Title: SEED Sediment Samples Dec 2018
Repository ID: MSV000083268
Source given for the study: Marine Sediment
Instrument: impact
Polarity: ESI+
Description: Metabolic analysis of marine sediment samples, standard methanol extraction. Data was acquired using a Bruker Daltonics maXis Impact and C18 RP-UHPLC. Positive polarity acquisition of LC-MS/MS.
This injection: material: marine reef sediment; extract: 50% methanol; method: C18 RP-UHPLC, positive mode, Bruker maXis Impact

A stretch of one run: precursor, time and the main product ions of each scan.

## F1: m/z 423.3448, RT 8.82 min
strong (>30%): 423.346
medium (5-30%): 80.947 90.976 158.961 184.888
weak (<5%): 128.953 216.923

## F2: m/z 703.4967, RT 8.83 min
strong (>30%): 703.497
medium (5-30%): 226.952
weak (<5%): 158.963 200.952 216.927 226.876 294.866 362.924

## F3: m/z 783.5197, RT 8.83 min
strong (>30%): 783.522
medium (5-30%): 158.965 200.951 226.952 310.932 378.915
weak (<5%): 90.975 781.513

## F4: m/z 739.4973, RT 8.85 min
strong (>30%): 739.498
weak (<5%): 200.953 216.917 226.951 336.921 368.891 708.461 708.968 737.498

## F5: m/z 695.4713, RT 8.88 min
strong (>30%): 695.471
medium (5-30%): 226.950
weak (<5%): 158.963 200.950 216.921 218.919 352.899 371.799 664.441 664.943 665.445 692.440 693.448

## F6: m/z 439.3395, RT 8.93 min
strong (>30%): 439.339
medium (5-30%): 437.191 437.230

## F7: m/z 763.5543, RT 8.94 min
strong (>30%): 763.555
medium (5-30%): 226.952
weak (<5%): 90.976 158.962 200.950 216.921 218.917 352.898 354.889 420.884 422.889

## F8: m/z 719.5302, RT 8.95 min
strong (>30%): 719.528
weak (<5%): 158.962 174.953 200.950 211.092 216.921 226.949 242.938 252.876 310.832 310.926 311.832 320.863 336.922 378.917 446.905 531.368 717.396

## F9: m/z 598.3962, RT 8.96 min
strong (>30%): 200.951 598.399
medium (5-30%): 158.962 184.889 226.953 311.292 312.330 326.895 336.923 595.448 596.368 596.597

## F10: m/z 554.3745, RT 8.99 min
strong (>30%): 554.372
medium (5-30%): 80.948 158.963 216.922 226.951 551.629
weak (<5%): 200.951 552.643

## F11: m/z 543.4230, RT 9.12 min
strong (>30%): 543.424
medium (5-30%): 200.951
weak (<5%): 64.975 90.979 158.962 184.887 201.954 216.924 226.878 226.950 252.874 256.261 284.293 540.534 541.380 541.542

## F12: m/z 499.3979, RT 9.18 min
strong (>30%): 499.397
medium (5-30%): 90.976 158.963 226.950
weak (<5%): 184.887 252.876
